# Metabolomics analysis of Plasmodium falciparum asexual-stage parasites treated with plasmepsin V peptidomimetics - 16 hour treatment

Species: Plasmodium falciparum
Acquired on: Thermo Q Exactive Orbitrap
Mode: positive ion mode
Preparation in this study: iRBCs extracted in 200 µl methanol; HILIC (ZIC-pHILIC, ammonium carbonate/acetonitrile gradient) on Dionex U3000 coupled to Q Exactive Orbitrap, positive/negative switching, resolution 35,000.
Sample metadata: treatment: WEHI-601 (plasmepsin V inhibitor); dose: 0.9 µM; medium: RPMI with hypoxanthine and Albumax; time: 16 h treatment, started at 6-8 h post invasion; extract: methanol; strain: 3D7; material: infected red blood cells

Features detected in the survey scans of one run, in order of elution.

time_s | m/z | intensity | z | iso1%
1657 | 294.206 | 1.5e5 | - | -
1657 | 447.915 | 1.3e5 | - | -
1657 | 432.885 | 1.1e5 | - | -
1657 | 173.165 | 8.6e4 | - | -
1657 | 537.874 | 8.2e4 | - | -
1657 | 747.829 | 7.5e4 | - | -
1657 | 225.148 | 7.0e4 | - | -
1657 | 254.174 | 6.9e4 | - | -
1657 | 171.138 | 4.5e4 | - | -
1657 | 213.186 | 3.9e4 | - | -
1658 | 194.118 | 3.8e5 | - | -
1658 | 223.096 | 3.7e5 | - | -
1658 | 163.075 | 1.4e5 | - | -
1658 | 340.314 | 1.1e5 | - | -
1658 | 153.127 | 1.0e5 | - | -
1658 | 486.866 | 9.1e4 | - | -
1658 | 658.772 | 8.0e4 | - | -
1658 | 135.117 | 4.4e4 | - | -
1658 | 132.102 | 3.9e4 | - | -
1658 | 152.128 | 3.9e4 | - | -
1659 | 705.837 | 1.0e5 | - | -
1659 | 570.847 | 9.5e4 | - | -
1659 | 393.863 | 8.0e4 | - | -
1659 | 222.112 | 7.5e4 | - | -
1659 | 317.172 | 7.4e4 | - | -
1659 | 214.099 | 5.3e4 | - | -
1659 | 251.185 | 4.3e4 | - | -
1660 | 214.090 | 3.1e5 | - | -
1660 | 430.887 | 1.6e5 | - | -
1660 | 694.847 | 1.2e5 | - | -
1660 | 884.790 | 1.1e5 | - | -
1660 | 239.201 | 8.6e4 | - | -
1660 | 178.123 | 4.6e4 | - | -
1661 | 209.153 | 3.0e5 | - | -
1661 | 167.034 | 1.8e5 | - | -
1661 | 340.191 | 1.6e5 | - | -
1661 | 800.810 | 1.5e5 | - | -
1661 | 227.138 | 1.4e5 | - | -
1661 | 171.112 | 1.2e5 | - | -
1661 | 212.164 | 1.1e5 | - | -
1661 | 621.855 | 9.7e4 | - | -
1661 | 253.179 | 8.3e4 | - | -
1661 | 758.819 | 8.1e4 | - | -
1661 | 213.148 | 8.1e4 | - | -
1661 | 145.097 | 5.0e4 | - | -
1661 | 183.101 | 4.9e4 | - | -
1661 | 111.044 | 4.4e4 | - | -
1661 | 156.138 | 3.9e4 | - | -
1662 | 280.162 | 3.4e5 | - | -
1662 | 349.766 | 2.3e5 | - | -
1662 | 654.827 | 8.3e4 | - | -
1662 | 212.936 | 8.2e4 | - | -
1662 | 310.744 | 7.5e4 | - | -
1664 | 183.078 | 1.1e5 | - | -
1664 | 185.042 | 5.3e4 | - | -
1664 | 155.106 | 4.0e4 | - | -
1664 | 224.100 | 3.9e4 | - | -
1664 | 194.154 | 1.8e5 | - | -
1664 | 227.129 | 7.8e4 | - | -
1664 | 382.781 | 6.8e4 | - | -
1664 | 424.864 | 6.5e4 | - | -
1665 | 453.429 | 2.2e5 | - | -
1665 | 111.117 | 2.1e5 | - | -
1665 | 716.828 | 1.7e5 | - | -
1665 | 358.917 | 1.6e5 | - | -
1665 | 210.168 | 9.6e4 | - | -
1665 | 185.153 | 6.1e4 | - | -
1666 | 400.243 | 2.9e5 | - | -
1666 | 195.101 | 2.5e5 | - | -
1666 | 526.882 | 2.2e5 | - | -
1666 | 129.127 | 2.2e5 | - | -
1666 | 308.279 | 2.1e5 | - | -
1666 | 548.865 | 1.9e5 | - | -
1666 | 200.074 | 1.6e5 | - | -
1666 | 305.251 | 1.4e5 | - | -
1666 | 169.122 | 5.5e4 | - | -
1667 | 331.001 | 3.0e5 | - | -
1667 | 177.127 | 1.9e5 | - | -
1667 | 224.164 | 6.7e4 | - | -
1668 | 304.248 | 3.8e5 | - | -
1668 | 343.305 | 3.7e5 | - | -
1668 | 453.395 | 3.6e5 | - | -
1668 | 142.122 | 2.5e5 | - | -
1668 | 171.149 | 2.1e5 | - | -
1668 | 498.341 | 1.9e5 | - | -
1668 | 177.054 | 1.9e5 | - | -
1668 | 324.215 | 1.8e5 | - | -
1668 | 340.090 | 1.7e5 | - | -
1668 | 205.086 | 1.7e5 | - | -
1668 | 473.379 | 1.4e5 | - | -
1668 | 121.072 | 1.1e5 | - | -
1668 | 273.184 | 9.6e4 | - | -
1668 | 195.122 | 8.7e4 | - | -
1668 | 207.159 | 7.0e4 | - | -
1669 | 402.882 | 2.3e5 | - | -
1669 | 313.143 | 1.7e5 | - | -
1669 | 195.138 | 8.2e4 | - | -
1670 | 173.081 | 3.2e5 | - | -
1670 | 226.180 | 2.5e5 | - | -
1670 | 167.106 | 6.0e4 | - | -
1671 | 262.164 | 2.1e5 | - | -
1672 | 249.184 | 3.9e5 | - | -
1672 | 227.137 | 3.7e5 | - | -
1672 | 239.161 | 3.0e5 | - | -
1672 | 163.133 | 2.9e5 | - | -
1672 | 244.227 | 1.7e5 | - | -
1672 | 453.081 | 1.1e5 | - | -
1672 | 217.096 | 1.0e5 | - | -
1673 | 215.175 | 3.0e5 | - | -
1673 | 619.477 | 2.9e5 | - | -
1673 | 191.164 | 2.7e5 | - | -
1673 | 277.730 | 1.3e5 | - | -
1673 | 211.169 | 8.2e4 | - | -
1674 | 318.899 | 3.0e5 | - | -
1674 | 348.257 | 2.4e5 | - | -
1674 | 632.847 | 2.1e5 | - | -
1674 | 287.221 | 1.1e5 | - | -
1675 | 380.901 | 2.5e5 | - | -
1675 | 461.854 | 1.2e5 | - | -
1675 | 144.982 | 8.1e4 | - | -
1676 | 214.180 | 2.5e5 | - | -
1676 | 383.216 | 2.4e5 | - | -
1676 | 208.169 | 1.3e5 | - | -
1676 | 227.130 | 4.2e5 | - | -
1676 | 310.242 | 2.5e5 | - | -
1676 | 394.313 | 2.4e5 | - | -
1678 | 250.161 | 2.6e5 | - | -
1679 | 453.583 | 1.3e5 | - | -
1682 | 301.140 | 1.4e5 | - | -
1682 | 85.189 | 1.1e5 | - | -
1683 | 452.358 | 3.3e5 | - | -
1683 | 340.094 | 2.9e5 | - | -
1683 | 138.091 | 2.8e5 | - | -
1685 | 680.450 | 2.0e5 | - | -
1685 | 426.214 | 1.6e5 | - | -
1685 | 499.403 | 1.4e5 | - | -
1686 | 227.198 | 4.2e5 | - | -
1686 | 363.288 | 3.6e5 | - | -
1686 | 195.101 | 1.3e5 | - | -
1687 | 362.788 | 3.7e5 | - | -
1687 | 475.289 | 2.3e5 | - | -
1687 | 415.222 | 4.0e5 | - | -
1687 | 724.568 | 3.4e5 | - | -
1687 | 97.684 | 1.7e5 | - | -
1688 | 340.830 | 3.5e5 | - | -
1688 | 356.279 | 3.4e5 | - | -
1688 | 100.109 | 1.7e5 | - | -
1689 | 566.427 | 3.6e5 | - | -
1690 | 468.205 | 3.2e5 | - | -
1691 | 85.064 | 4.1e5 | - | -
1691 | 92.044 | 1.2e5 | - | -
1692 | 400.243 | 1.7e5 | - | -
1692 | 169.876 | 1.3e5 | - | -
1693 | 404.232 | 4.2e5 | - | -
1693 | 266.232 | 3.5e5 | - | -
1693 | 453.086 | 1.6e5 | - | -
1694 | 327.008 | 1.3e5 | - | -
1695 | 723.473 | 3.4e5 | - | -
1695 | 215.175 | 1.6e5 | - | -
1697 | 404.733 | 1.3e5 | - | -
1697 | 193.142 | 1.2e5 | - | -
1698 | 182.154 | 1.0e5 | - | -
1698 | 461.855 | 3.2e5 | - | -
1700 | 454.847 | 4.0e5 | - | -
1700 | 344.309 | 1.0e5 | - | -
1703 | 340.314 | 2.8e5 | - | -
1703 | 121.072 | 2.2e5 | - | -
1703 | 723.473 | 1.7e5 | - | -
1704 | 152.070 | 8.7e4 | - | -
1705 | 226.180 | 1.4e5 | - | -
1706 | 415.222 | 1.3e5 | - | -
1706 | 332.257 | 1.3e5 | - | -
1708 | 158.154 | 8.2e4 | - | -
1708 | 404.233 | 4.2e4 | - | -
1709 | 497.337 | 1.3e5 | - | -
1709 | 235.137 | 8.3e4 | - | -
1709 | 112.050 | 7.7e4 | - | -
1710 | 304.248 | 6.4e4 | - | -
1711 | 136.062 | 5.3e4 | - | -
1711 | 145.097 | 4.8e4 | - | -
1712 | 175.123 | 4.6e4 | - | -
1712 | 801.813 | 3.8e4 | - | -
1712 | 158.096 | 8.8e4 | - | -
1712 | 136.075 | 5.6e4 | - | -
1713 | 120.055 | 1.0e5 | - | -
1713 | 179.064 | 5.7e4 | - | -
1713 | 1083.753 | 4.4e4 | - | -
1713 | 132.102 | 4.1e4 | - | -
1714 | 235.119 | 1.5e5 | - | -
1714 | 232.127 | 7.9e4 | - | -
1714 | 258.134 | 5.8e4 | - | -
1714 | 229.144 | 4.8e4 | - | -
1715 | 349.264 | 5.0e4 | 2 | 30
1717 | 122.060 | 3.7e5 | 1 | 10
1717 | 165.066 | 1.1e5 | - | -
1717 | 927.284 | 5.0e4 | - | -
1717 | 150.112 | 4.0e4 | - | -
1717 | 185.042 | 3.8e4 | - | -
1719 | 435.855 | 4.1e4 | - | -
1719 | 938.273 | 3.7e4 | - | -
1720 | 1095.744 | 3.7e4 | - | -
1721 | 222.112 | 6.2e4 | - | -
1721 | 453.237 | 4.6e4 | - | -
1721 | 453.467 | 4.4e4 | - | -
1721 | 665.818 | 3.9e4 | - | -
1726 | 166.050 | 6.7e4 | - | -
1726 | 156.081 | 4.5e4 | - | -
1726 | 131.118 | 3.7e4 | - | -
1728 | 760.790 | 4.3e4 | - | -
1730 | 969.273 | 6.1e4 | - | -
1730 | 528.855 | 3.7e4 | - | -
1731 | 581.837 | 4.5e4 | - | -
1732 | 118.086 | 5.8e4 | - | -
1732 | 233.915 | 3.9e4 | - | -
1735 | 227.213 | 4.4e4 | - | -
1735 | 340.328 | 4.1e4 | - | -
1737 | 227.151 | 5.4e4 | - | -
1739 | 622.356 | 3.7e4 | - | -
1741 | 340.190 | 4.4e4 | - | -
1742 | 453.409 | 5.4e4 | - | -
1743 | 349.264 | 4.0e4 | - | -
1744 | 539.847 | 3.7e4 | - | -
1745 | 130.966 | 8.0e4 | - | -
1745 | 790.321 | 4.7e4 | 2 | 65
1745 | 132.964 | 3.9e4 | - | -
1745 | 675.337 | 3.7e4 | - | -
1747 | 801.310 | 4.8e4 | - | -
1748 | 227.213 | 4.2e4 | - | -
1749 | 748.328 | 3.8e4 | - | -
1749 | 1125.746 | 3.7e4 | - | -
1750 | 1105.737 | 6.1e4 | - | -
1750 | 885.291 | 4.7e4 | - | -
1750 | 717.329 | 4.2e4 | - | -
1750 | 195.065 | 3.9e4 | - | -
1750 | 948.767 | 3.9e4 | - | -
1752 | 528.855 | 3.9e4 | - | -
1754 | 342.265 | 4.3e4 | - | -
1757 | 506.873 | 7.7e4 | - | -
1757 | 948.764 | 4.4e4 | - | -
1758 | 435.853 | 5.0e4 | - | -
1758 | 517.865 | 4.1e4 | - | -
1760 | 1116.732 | 4.2e4 | - | -
1762 | 340.326 | 6.1e4 | - | -
1762 | 227.213 | 6.0e4 | - | -
1762 | 453.450 | 4.6e4 | - | -
1762 | 340.203 | 4.3e4 | - | -
1762 | 340.178 | 3.9e4 | - | -
1765 | 495.882 | 6.5e4 | - | -
1765 | 475.873 | 3.9e4 | - | -
1766 | 340.340 | 6.0e4 | - | -
1767 | 227.219 | 5.2e4 | - | -
1768 | 622.356 | 4.0e4 | - | -
1769 | 636.792 | 5.6e4 | - | -
1774 | 453.409 | 4.9e4 | - | -
1776 | 864.784 | 4.6e4 | - | -
1778 | 874.302 | 4.3e4 | - | -
1779 | 225.196 | 8.1e4 | - | -
1779 | 832.310 | 4.3e4 | - | -
1784 | 686.327 | 3.9e4 | - | -
1784 | 1083.756 | 4.2e4 | - | -
1785 | 780.800 | 5.1e4 | - | -
1786 | 340.190 | 6.1e4 | - | -
1786 | 227.138 | 4.7e4 | - | -
1790 | 790.320 | 4.8e4 | - | -
1792 | 706.338 | 4.5e4 | - | -
1792 | 581.835 | 3.8e4 | - | -
1792 | 760.790 | 3.7e4 | - | -
1794 | 537.874 | 8.5e4 | - | -
1798 | 195.065 | 3.8e4 | - | -
1799 | 1063.748 | 5.6e4 | - | -
1799 | 517.865 | 4.5e4 | - | -
1803 | 664.347 | 4.6e4 | - | -
1805 | 340.190 | 7.7e4 | - | -
1805 | 227.138 | 4.9e4 | - | -
1805 | 128.936 | 3.7e4 | - | -
1806 | 340.178 | 4.2e4 | - | -
1808 | 948.766 | 5.8e4 | - | -
1808 | 1116.734 | 4.0e4 | - | -
1813 | 717.330 | 4.7e4 | - | -
1814 | 832.310 | 4.4e4 | - | -
1816 | 959.757 | 4.2e4 | - | -
1818 | 759.821 | 4.6e4 | - | -
1820 | 452.358 | 4.7e4 | - | -
1820 | 453.410 | 5.6e4 | - | -
1820 | 340.339 | 5.1e4 | - | -
1820 | 1167.738 | 4.0e4 | - | -
1821 | 885.793 | 4.8e4 | - | -
1822 | 748.327 | 4.7e4 | - | -
1823 | 760.791 | 4.5e4 | - | -
1823 | 340.191 | 4.3e4 | - | -
1824 | 780.799 | 5.8e4 | - | -
1824 | 453.238 | 3.7e4 | - | -
1826 | 100.112 | 9.0e4 | - | -
1827 | 340.181 | 5.0e4 | - | -
1829 | 969.775 | 4.0e4 | - | -
1829 | 623.828 | 3.7e4 | - | -
1830 | 453.409 | 6.0e4 | - | -
1830 | 728.322 | 4.3e4 | - | -
1830 | 698.788 | 4.2e4 | - | -
1830 | 1242.701 | 4.0e4 | - | -
1831 | 317.172 | 4.1e4 | - | -
1834 | 528.855 | 5.2e4 | - | -
1834 | 1116.731 | 4.6e4 | - | -
1835 | 759.319 | 5.2e4 | - | -
1836 | 198.128 | 1.6e5 | - | -
1837 | 539.847 | 4.6e4 | - | -
1837 | 696.818 | 4.5e4 | - | -
1838 | 1147.730 | 4.1e4 | - | -
1839 | 675.337 | 4.0e4 | - | -
1839 | 938.275 | 3.9e4 | - | -
1840 | 453.449 | 4.5e4 | - | -
1840 | 1158.721 | 4.4e4 | - | -
1840 | 227.213 | 4.0e4 | - | -
1840 | 128.969 | 3.7e4 | - | -
1841 | 592.832 | 4.8e4 | - | -
1842 | 1011.265 | 4.7e4 | - | -
1843 | 185.042 | 4.7e4 | - | -
1845 | 495.882 | 5.4e4 | - | -
1845 | 1125.745 | 4.9e4 | - | -
1845 | 256.059 | 4.0e4 | - | -
1845 | 239.127 | 3.9e4 | - | -
1845 | 212.033 | 3.7e4 | - | -
1846 | 506.873 | 7.0e4 | - | -
1846 | 453.410 | 5.2e4 | - | -
1846 | 128.936 | 4.6e4 | - | -
1846 | 227.152 | 4.2e4 | - | -
1846 | 665.818 | 4.1e4 | - | -
1847 | 1032.750 | 4.3e4 | - | -
1847 | 928.755 | 4.0e4 | - | -
1848 | 927.284 | 5.2e4 | - | -
1850 | 317.172 | 5.5e4 | - | -
1850 | 444.873 | 4.2e4 | - | -
1850 | 464.835 | 4.2e4 | - | -
1852 | 342.265 | 4.1e4 | - | -
1853 | 1158.717 | 5.7e4 | - | -
1854 | 352.753 | 4.7e4 | - | -
1854 | 340.316 | 3.9e4 | - | -
1856 | 340.183 | 5.1e4 | - | -
1861 | 475.873 | 5.0e4 | - | -
1862 | 227.212 | 6.2e4 | - | -
1862 | 1074.737 | 5.9e4 | - | -
1862 | 759.320 | 5.3e4 | - | -
1862 | 128.969 | 5.0e4 | - | -
1862 | 1095.248 | 4.8e4 | - | -
1862 | 453.447 | 4.5e4 | - | -
1863 | 854.292 | 4.1e4 | - | -
1863 | 580.365 | 3.8e4 | - | -
1864 | 343.305 | 7.2e4 | - | -
1864 | 453.277 | 5.1e4 | - | -
1864 | 239.089 | 4.8e4 | - | -
1864 | 812.302 | 3.8e4 | - | -
1865 | 227.151 | 4.6e4 | - | -
1866 | 885.292 | 5.5e4 | - | -
1866 | 118.086 | 3.9e4 | - | -
1867 | 173.080 | 3.8e4 | - | -
1871 | 177.091 | 5.5e4 | - | -
1871 | 633.347 | 4.3e4 | - | -
1872 | 1200.711 | 4.8e4 | - | -
1872 | 770.309 | 3.9e4 | - | -
1873 | 453.409 | 5.6e4 | - | -
1873 | 227.199 | 5.6e4 | - | -
1873 | 1001.746 | 4.0e4 | - | -
1874 | 1022.261 | 3.8e4 | - | -
1874 | 1273.698 | 3.8e4 | - | -
1875 | 495.882 | 5.4e4 | - | -
1878 | 1004.094 | 4.0e4 | - | -
1879 | 340.336 | 6.7e4 | - | -
1879 | 128.971 | 4.5e4 | - | -
1879 | 340.203 | 4.4e4 | - | -
1879 | 623.826 | 5.0e4 | - | -
1879 | 1147.727 | 4.3e4 | - | -
1881 | 128.943 | 3.8e4 | - | -
1882 | 832.311 | 5.3e4 | - | -
1883 | 969.273 | 4.6e4 | - | -
1884 | 1231.711 | 4.5e4 | - | -
1884 | 128.937 | 3.7e4 | - | -
1885 | 790.319 | 5.5e4 | - | -
1888 | 698.791 | 5.3e4 | - | -
1890 | 1043.739 | 3.7e4 | - | -
1894 | 499.827 | 4.2e4 | - | -
1897 | 717.829 | 4.9e4 | - | -
1899 | 413.289 | 4.2e4 | - | -
1900 | 1242.699 | 5.3e4 | - | -
1901 | 760.792 | 5.1e4 | - | -
1902 | 453.277 | 6.1e4 | - | -
1902 | 128.943 | 3.7e4 | - | -
1904 | 717.330 | 4.5e4 | - | -
1904 | 528.855 | 5.4e4 | - | -
1904 | 227.199 | 4.7e4 | - | -
1906 | 1273.700 | 4.5e4 | - | -
1907 | 495.882 | 5.0e4 | - | -
1909 | 864.784 | 6.5e4 | - | -
1913 | 844.772 | 3.7e4 | - | -
1915 | 227.219 | 4.0e4 | - | -
1916 | 475.872 | 4.8e4 | - | -
